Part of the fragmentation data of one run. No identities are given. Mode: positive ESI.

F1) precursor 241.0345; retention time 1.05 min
162.9721   1000, 180.9852   359, 164.9669   120, 179.1420   81, 144.9904   80, 173.9909   78, 134.9773   77, 171.1049   72, 121.9694   68, 178.9556   65, 187.9441   65, 203.9966   65, 116.9668   60, 164.9500   60, 142.9509   52.

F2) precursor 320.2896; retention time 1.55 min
162.9730   1000, 240.9857   591, 180.9811   153, 163.9716   142, 258.9940   107, 242.9844   97, 164.9715   84, 182.9446   82, 241.9850   81, 93.8970   79, 165.9514   66, 245.0097   66, 116.9713   65, 162.9426   65, 141.0851   62, 239.9723   62, 182.9820   59, 243.9828   58, 239.8538   56, 227.1767   55, 166.9630   53, 256.9579   52.

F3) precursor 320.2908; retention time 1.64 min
162.9723   1000, 240.9896   293, 241.9857   161, 180.9804   150, 147.9461   102, 242.9781   90, 163.9742   84, 165.1297   81, 266.0720   66, 213.9642   61, 203.9934   57, 108.0236   56, 133.1238   56, 116.9672   54, 250.1958   54, 201.9693   53, 242.0412   53, 250.9802   53, 164.0752   50, 257.9769   48, 244.9743   46, 164.9715   40.

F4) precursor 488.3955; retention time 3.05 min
470.2889   1000, 413.2653   717, 414.2727   712, 251.1247   473, 449.3081   321, 413.3306   293, 205.0314   288, 384.7906   288, 172.8480   283, 159.0786   277, 239.0738   277, 262.8279   277, 229.1147   272, 485.7696   266, 263.1229   261, 463.7220   255, 304.1272   245, 447.1173   245, 214.1145   234, 261.1047   234, 448.3030   234, 476.2758   234, 190.1215   228, 287.0963   228, 225.9418   223, 265.1365   223, 424.3136   223, 485.3091   223, 295.1947   217, 366.2655   217, 412.2812   217, 421.0977   217, 165.0854   212, 167.1064   212, 205.0884   212, 261.0050   212.

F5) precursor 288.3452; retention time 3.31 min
286.3082   1000, 286.1773   765, 197.0665   750, 212.9925   750, 203.0903   735, 247.1292   721, 248.1126   721, 231.9587   706, 102.0903   692, 162.9781   692, 286.2730   692, 193.1250   662, 208.1010   662, 164.9683   647, 209.1070   632, 230.9445   632, 268.9911   632, 211.1349   618, 215.0742   618, 185.0663   603, 210.9470   603, 144.1030   589, 158.1166   589, 147.0756   574, 151.1117   544, 235.0575   529, 201.0815   353.

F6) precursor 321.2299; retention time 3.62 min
162.9738   1000, 240.9858   646, 180.9843   132, 319.2220   124, 242.9858   105, 241.9848   94, 236.0348   75, 244.9760   71, 157.1122   69, 270.9170   67, 109.1098   65, 139.1111   63, 262.0485   63, 166.9601   60, 319.1513   59, 243.1472   57, 282.9913   57, 319.0993   56, 145.0950   55, 165.1268   53, 134.9858   52, 163.9716   52, 243.9920   52, 249.0507   52, 257.9923   52, 258.9934   52, 260.9961   52, 203.9960   50, 257.1523   49, 266.2499   49, 301.1852   49, 162.1357   48.

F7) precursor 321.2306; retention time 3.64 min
162.9728   1000, 240.9843   498, 242.9857   314, 180.9838   286, 319.1432   142, 147.9481   134, 109.1033   129, 164.9656   119, 271.0741   119, 148.1224   117, 247.0947   117, 219.9638   114, 166.9644   112, 176.9540   112, 285.1378   112, 308.1356   112, 71.0219   105, 319.2216   102, 270.1705   100, 243.8986   92, 300.2947   92, 159.0764   90, 243.0075   87, 261.1374   87, 305.2047   87, 319.1809   87, 321.2270   62.

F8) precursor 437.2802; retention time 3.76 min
363.1600   1000, 435.2306   1000, 359.7564   984, 318.2042   852, 267.0591   787, 240.9892   770, 310.1793   770, 345.1379   754, 174.0252   738, 261.1312   738, 313.2008   738, 307.9193   705, 371.1770   705, 364.1673   689, 155.1107   672, 277.1863   672, 361.2414   672, 288.9196   639, 359.0961   623, 123.9623   607, 181.1187   607, 282.9043   607, 289.1645   607, 357.1717   607, 398.0161   607, 199.0579   590, 245.1031   574, 254.9106   574.

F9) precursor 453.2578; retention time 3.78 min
451.2550   1000, 360.0734   421, 450.2566   350, 253.1406   336, 413.2661   336, 370.2075   329, 236.1387   321, 384.0346   321, 437.1927   321, 438.2544   321, 373.1946   314, 243.8801   307, 387.1802   307, 126.0515   300, 433.2279   300, 451.2011   300, 372.1862   293, 253.0773   286, 280.2727   286, 220.9242   279, 335.1039   279, 392.7017   279, 299.1096   271, 342.9231   271, 345.0343   271, 333.0051   264, 273.1818   257, 365.1514   257, 375.1673   257, 255.8996   250, 274.1562   250, 330.8551   250, 374.9020   214, 374.1775   171.

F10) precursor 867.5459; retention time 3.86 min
453.1667   1000, 454.1655   333, 455.1696   323, 456.1677   87, 245.1682   62, 327.1621   62, 323.1824   61, 96.9272   59, 453.2606   59, 765.4145   59, 451.2303   53, 456.8149   53, 778.0468   53, 640.7867   52, 290.1294   49, 226.9484   48, 355.1432   48, 457.1808   48, 373.1768   47, 595.9003   47, 567.2653   46, 596.8820   46, 203.0617   44, 369.4227   44, 455.3656   44, 459.0123   44, 465.2111   44, 694.9359   44, 865.4235   44, 437.1940   42, 455.2320   33.

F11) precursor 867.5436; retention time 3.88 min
453.1663   1000, 454.1649   255, 455.1687   165, 456.1595   72, 300.7846   63, 784.9568   51, 689.7940   49, 493.8747   46, 438.2036   45, 794.0433   45, 266.0972   44, 437.1849   42, 307.1443   41, 204.9834   39, 779.5411   39, 821.4682   39, 190.1908   38, 476.1864   38, 504.9618   38, 803.7349   38, 453.6899   37, 673.1957   37, 368.8728   34, 455.2279   33.

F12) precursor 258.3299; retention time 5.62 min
179.9609   1000, 256.2626   783, 159.1187   465, 211.0330   434, 207.9683   427, 237.2219   419, 217.2005   403, 218.9785   395, 191.0751   380, 144.0882   372, 124.0350   357, 157.0768   349, 183.0677   349, 201.1291   333, 143.1390   326, 175.0026   326, 214.0067   326, 240.2660   318, 139.1059   302, 149.0657   302, 192.1135   287, 173.9354   279, 255.7525   271, 101.9511   264.

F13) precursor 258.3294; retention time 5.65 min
240.2755   1000, 230.9530   811, 256.3013   760, 198.9227   684, 231.7552   671, 84.0475   658, 180.9844   646, 222.0077   646, 230.2489   608, 139.9829   582, 192.9366   570, 101.9494   557, 147.1236   557, 170.0158   557, 171.9127   557, 195.1154   557, 217.1186   557, 173.9855   544, 134.9618   532, 179.9623   532, 157.1269   506, 184.0331   494, 198.9732   494, 106.0692   481, 145.1029   481, 217.9287   481, 198.0255   468, 203.1778   468, 256.2303   443.

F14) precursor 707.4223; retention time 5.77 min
365.1348   1000, 366.1376   217, 367.1418   111.

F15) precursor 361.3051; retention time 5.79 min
163.0756   1000, 359.2234   392, 226.9487   189, 313.1727   185, 142.0795   174, 188.0563   170, 359.1339   170, 359.1920   166, 217.0429   162, 248.1659   162, 289.1713   151, 319.9105   147, 295.2401   140, 275.1029   132, 292.9773   132.

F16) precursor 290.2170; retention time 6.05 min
172.1154   1000, 288.3141   401, 146.1140   349, 174.1069   314, 231.0833   314, 173.1176   302, 251.1022   302, 144.1028   296, 257.1903   296, 145.0983   285, 246.1538   279, 171.1413   267, 232.1069   267, 111.0767   261, 112.8984   261, 121.0940   261, 151.0772   261, 160.1324   261, 274.9110   261, 149.0878   256, 197.0523   256, 109.1035   244, 99.0409   238, 175.1109   238, 273.1650   238, 157.0098   232, 215.0506   232, 147.1140   221, 165.1240   209, 116.0520   203, 217.1569   203, 275.3303   203, 288.2902   203, 204.0918   198, 220.9327   192.

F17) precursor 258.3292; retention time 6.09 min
256.2980   1000, 121.1002   929, 256.2603   859, 135.0768   726, 173.1311   673, 183.1185   602, 189.0891   593, 159.1131   522, 137.8581   513, 182.9121   496, 95.0458   478, 172.1218   478, 187.1139   469, 131.0886   460, 141.0636   460, 161.1306   460, 213.0418   460, 142.1198   434, 229.1906   434, 157.0989   425, 200.9603   425, 248.1250   425, 197.0857   416, 134.1057   407, 216.0939   407, 239.1778   407, 103.0698   398, 109.0654   398, 135.0523   398, 189.1247   398, 233.1543   398, 52.0147   389, 133.1010   389, 181.0918   389, 202.1300   389, 143.0882   381.

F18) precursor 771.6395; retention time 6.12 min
218.1377   1000, 683.2397   875, 745.0706   828, 233.0905   812, 697.2359   797, 373.2039   750, 414.0998   734, 201.1635   719, 317.2143   719, 442.3926   719, 727.2900   719, 578.3297   688, 193.1194   672, 463.1576   672, 204.0698   656, 263.1157   656, 331.1664   656, 499.9033   640, 134.9990   625, 288.9207   625, 329.8495   625, 767.4093   625, 678.9135   609, 301.1505   594, 237.1091   578, 365.1367   578, 498.9027   578, 424.8271   562, 453.8977   562, 698.3820   562, 362.9300   547, 440.1602   547, 640.9432   547, 226.9498   500, 767.5261   406.

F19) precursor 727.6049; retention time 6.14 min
226.9491   1000, 635.9808   625, 432.1768   568, 724.4545   568, 698.3880   511, 212.0816   489, 304.9131   489, 442.2466   489, 699.7771   489, 158.9611   477, 211.1408   477, 336.1322   466, 250.1764   454, 369.1976   454, 466.8358   443, 542.7385   443, 629.8428   443, 285.1818   421, 523.2225   421, 555.3145   421, 159.0439   409, 296.7226   409, 685.3488   409, 725.2904   398.

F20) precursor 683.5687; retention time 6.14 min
566.9298   1000, 597.3188   915, 365.1821   898, 449.4489   898, 603.7825   882, 398.8385   864, 311.1967   847, 435.2188   847, 156.0689   813, 524.8307   813, 392.1926   780, 298.9137   763, 673.8628   712, 399.2520   695, 465.2205   695, 496.8473   678, 598.3815   678, 318.1617   661, 422.2556   661, 397.2305   644, 249.1671   627, 620.3297   610, 269.9546   593, 395.1747   593, 569.8182   525, 681.3414   441.

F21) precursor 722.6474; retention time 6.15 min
339.1967   1000, 433.2448   1000, 675.0980   962, 422.8815   868, 184.1146   849, 292.2863   849, 284.2281   830, 287.1444   830, 637.7587   830, 442.2843   811, 562.7960   811, 133.0869   792, 527.2543   792, 435.2146   774, 720.4321   774, 319.1920   755, 357.1380   755, 385.2292   755, 452.9024   755, 499.2056   736, 365.9050   717, 621.3264   717, 702.7652   698, 265.1828   679, 336.1286   679, 577.7513   679, 613.7451   679, 705.4583   679, 337.0998   660.

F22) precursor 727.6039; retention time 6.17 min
177.0786   1000, 664.8473   900, 310.2214   766, 254.8948   733, 326.8890   733, 504.7923   733, 713.8343   733, 520.2904   683, 666.9734   683, 239.0407   667, 393.8860   667, 441.2259   667, 107.9676   650, 334.0193   650, 337.0984   650, 218.9528   633, 543.8981   633, 657.8054   633, 682.7098   633, 211.1436   600, 461.2859   600, 318.2575   583, 454.9672   583, 532.2468   583, 724.4889   567.

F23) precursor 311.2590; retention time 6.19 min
235.1267   1000, 309.2053   495, 194.1317   440, 236.1335   409, 291.1918   349, 101.0154   273, 193.9141   258, 295.2298   253, 239.2161   248, 231.0836   242, 252.9065   242, 122.1543   237, 206.0363   237, 230.9596   227, 309.1250   227, 136.0835   222, 217.1543   222, 224.0947   222, 230.8840   222, 242.9270   222, 187.1404   217, 271.1628   217, 156.8854   207, 253.1914   207, 142.1602   202, 149.0954   202, 205.9620   202, 209.1070   202, 188.1054   197, 205.1606   197, 112.9049   192, 149.0638   192, 174.9032   192, 281.1965   192, 308.2581   192, 133.0983   187.

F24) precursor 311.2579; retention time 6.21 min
235.1270   1000, 309.2005   467, 291.2034   300, 236.1315   267, 121.0605   245, 153.1218   211, 223.1370   200, 188.9141   185, 222.8926   182, 265.2409   182, 309.2371   178, 149.0162   167, 309.1408   167, 195.1352   163, 136.9740   159, 291.2798   159, 194.1307   156, 280.0595   156, 309.1666   156, 153.0603   148, 175.9337   144, 205.1544   144, 309.1528   141, 234.1261   137, 292.1960   137, 158.9710   133, 165.0825   133, 230.8930   133, 231.0865   133, 264.1983   133, 268.2408   133, 277.2127   133, 281.1863   133, 153.1588   130, 207.8971   130, 154.9343   126.

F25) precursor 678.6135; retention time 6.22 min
247.2081   1000, 402.3153   892, 133.0844   738, 301.1371   738, 376.1779   723, 220.9389   708, 411.2579   708, 259.9329   677, 496.8424   677, 659.3729   677, 401.8193   661, 454.8315   661, 249.0506   631, 347.1742   631, 278.1810   615, 291.1939   615, 441.2925   615, 366.1979   600, 403.2339   600, 159.9687   584, 288.9106   569, 594.1193   569, 311.2140   554, 365.2541   554, 401.2981   554, 414.8130   554, 557.2994   539, 597.0818   539, 597.3189   539.

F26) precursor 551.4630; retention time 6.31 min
465.2560   1000, 303.1474   800, 188.0594   689, 465.2899   600, 447.3805   567, 141.0499   534, 415.2317   522, 549.8468   522, 292.8928   511, 414.7001   511, 149.0957   500, 353.1819   489, 371.9220   489, 535.7660   489, 549.3046   489, 237.0454   478, 323.8314   478, 410.8313   478, 418.8785   478, 230.9299   467, 302.2091   467, 306.9813   467, 337.8864   467, 463.2274   467, 273.0937   456, 437.9098   456, 439.1309   456, 467.2538   456, 481.0335   456, 483.8441   456, 211.0862   445, 495.8152   445, 289.1719   433, 318.8726   433, 453.2463   433, 548.3965   433.

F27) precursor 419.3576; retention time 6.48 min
417.2646   1000, 417.2270   663, 262.0069   594, 377.1440   505, 201.1017   495, 336.0011   495, 157.1474   485, 171.0533   465, 170.9336   456, 278.8590   456, 291.1309   456, 205.9137   446, 293.1411   446, 399.2045   446, 249.1138   436, 299.1548   426, 142.0536   416, 149.0907   416, 311.1899   416, 312.1490   416, 153.0531   406, 310.9547   406, 199.1676   396, 359.2136   396, 417.4930   396, 333.1602   386, 355.4254   386, 299.9367   376, 304.7292   376, 325.2112   376, 343.2234   376, 191.1007   367, 352.8301   367, 242.9273   357, 207.0976   347, 350.8811   277.

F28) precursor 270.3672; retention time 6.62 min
225.2290   1000, 156.8885   900, 151.1245   800, 230.9666   766, 101.0018   750, 232.8971   734, 207.2071   717, 160.0072   700, 147.0352   683, 113.1275   650, 154.9056   650, 130.8651   633, 213.1590   617, 214.0082   600.

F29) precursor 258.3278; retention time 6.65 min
179.1414   1000, 119.0928   389, 121.0970   382, 116.9697   374, 155.1040   366, 219.0216   359, 137.1331   343, 197.9737   343, 133.0989   336, 169.1592   336, 200.9106   328, 156.0895   320, 180.1433   313, 161.9743   305, 179.9671   305, 213.1127   305, 170.1286   298, 199.9302   282, 111.0774   275, 161.1325   275, 50.9257   267, 176.1485   267, 256.2686   221.

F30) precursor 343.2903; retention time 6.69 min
133.0865   1000, 286.3097   869, 295.1488   771, 187.0077   754, 292.0152   738, 213.0863   705, 310.1489   689, 134.9811   672, 172.1095   672, 220.9014   656, 301.1313   656, 272.2397   640, 276.1711   607, 341.1759   590, 341.2697   525.

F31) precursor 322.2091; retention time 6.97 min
105.0700   1000, 171.0647   825, 320.1993   598, 180.0698   581, 225.1289   388, 283.1237   313, 147.0794   310, 132.0394   296, 256.1772   216, 221.1144   213, 141.0446   198, 179.1123   167, 241.0401   167, 116.0505   164, 258.9922   161, 59.9848   152, 162.9718   152, 141.0764   147, 198.1084   147, 226.1274   147, 228.1870   147, 174.1340   144, 181.0642   144, 90.8944   141, 117.0710   141, 150.0522   141, 269.0549   141, 93.0141   138, 102.0206   132, 103.0503   132, 106.0731   132, 187.1062   132, 199.1490   132, 171.1192   129, 298.3171   129.

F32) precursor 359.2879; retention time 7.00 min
193.0837   1000, 288.9217   209, 357.0932   182, 357.2430   126, 233.1113   110, 341.1261   110, 194.0852   104, 181.0851   99, 279.1862   82, 123.1144   81, 171.1245   70, 340.9823   70, 276.9860   68, 335.2336   68, 173.0354   67, 231.1365   67, 233.1468   67, 271.0989   67, 108.8613   62, 120.0548   62, 205.1187   62, 234.1202   62, 301.1734   62, 123.0408   59, 220.9376   59, 286.1050   59, 129.0664   58, 357.1396   58, 157.0958   57, 218.1980   57, 294.8658   57, 322.2374   57, 167.0642   55, 192.1126   55, 263.1240   55, 329.2123   55.

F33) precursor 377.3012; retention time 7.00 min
375.2437   1000, 228.1178   815, 309.2043   800, 375.2029   743, 149.0906   729, 197.1209   657, 301.1402   643, 180.0715   600, 150.0552   586, 147.0766   557, 191.9416   557, 203.1824   557, 228.0968   557, 344.2349   557, 343.1797   543, 299.2011   529, 375.2774   529, 200.8460   514, 283.2074   514, 375.1544   514, 331.1216   500, 332.2633   500, 341.1131   386.

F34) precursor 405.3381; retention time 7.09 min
304.1668   1000, 329.2020   791, 312.2415   756, 308.0542   640, 341.6729   581, 357.0943   558, 403.2431   547, 248.8572   535, 321.1981   535, 257.1918   524, 355.2615   524, 202.9954   512, 322.2154   500, 366.1045   500, 195.1735   488, 112.0506   477, 210.1163   477, 210.1394   477, 305.2060   477, 309.2001   477, 119.0819   465, 280.8341   465, 305.1645   465, 334.9124   465, 402.2574   465, 309.2421   454, 322.9160   454, 347.1870   454, 356.2562   442, 144.0845   430, 149.0946   430, 361.3035   430, 216.9178   419, 385.1839   419, 223.1255   407, 235.1287   407.

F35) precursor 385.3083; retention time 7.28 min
298.1908   1000, 257.1491   567, 339.1914   301, 299.1928   228, 297.1824   177, 315.1935   141, 383.2118   136, 258.1639   114, 327.1924   113, 367.2244   109, 368.2305   108, 217.1146   106, 204.1121   93, 262.1471   80, 340.1964   80, 151.1120   78, 177.0896   76, 243.1335   75, 121.0382   62, 161.0541   61, 274.1604   60, 271.1811   57, 124.0518   56, 178.0945   56, 179.0940   56, 244.1431   55, 327.2285   55, 178.1142   53, 316.1951   53, 202.1598   52, 270.1792   52, 300.2005   52, 137.0938   51, 304.1893   51, 355.2081   51, 369.2422   50.

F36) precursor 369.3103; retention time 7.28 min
367.2216   1000, 201.0776   148, 242.9350   148, 178.0929   138, 191.1459   138, 354.3665   138, 183.1235   136, 191.0358   128, 201.1735   125, 238.9347   125, 365.8086   115, 288.3279   105, 291.1599   102, 283.2714   100, 215.0145   97, 147.0791   95, 293.2111   90, 299.1154   90, 303.1593   90, 330.2426   90, 351.2267   90.

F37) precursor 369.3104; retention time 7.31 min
367.2263   1000, 329.2702   226, 211.1999   218, 201.1423   210, 322.9917   198, 103.0544   195, 221.9326   195, 216.1773   191, 283.7570   191, 332.1909   187, 165.1330   183, 303.1558   183, 298.8571   175, 304.1627   171, 147.0790   167, 227.1961   167, 132.0886   155, 215.0319   155, 309.2147   155, 177.0877   151, 215.1661   147, 287.9088   147, 258.1539   143, 366.1852   143, 367.3440   107.

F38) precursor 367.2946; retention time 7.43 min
365.1351   1000, 362.0726   589, 107.0892   435, 307.1152   403, 323.9403   379, 211.1450   355, 299.8798   347, 145.0180   339, 151.0540   330, 331.2195   330, 365.2086   330, 308.1973   323, 365.2434   314, 260.7279   298, 286.3123   298, 203.8525   282, 252.0986   282, 325.1743   266.

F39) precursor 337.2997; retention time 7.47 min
235.1293   1000, 236.1349   185, 194.1261   116, 319.2230   52, 283.1699   37, 321.2328   33, 149.0952   32, 237.1334   31.

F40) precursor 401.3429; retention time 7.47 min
399.3069   1000, 399.2515   925, 337.2314   630, 234.0848   547, 371.2549   505, 322.9982   496, 178.0898   446, 257.1439   412, 303.1060   395, 331.2151   387, 234.1075   378, 235.1073   378, 124.0448   370, 186.1163   362, 322.2332   345, 311.2745   336, 399.1977   336, 235.0006   328, 319.2286   328, 369.2488   328, 229.1164   320, 137.0189   311, 398.1409   311, 293.2031   303, 322.1582   303, 372.2568   303, 79.9131   294, 174.1389   294, 271.1541   294, 285.1258   294, 312.3012   294, 275.1078   286, 235.0720   227.

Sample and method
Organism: Cyanobacteria
Mass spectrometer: maXis
Preparation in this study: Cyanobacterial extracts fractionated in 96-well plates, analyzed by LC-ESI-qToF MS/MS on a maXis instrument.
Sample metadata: method: LC-ESI-qToF MS/MS, maXis
Title: Cyanobacteria
MassIVE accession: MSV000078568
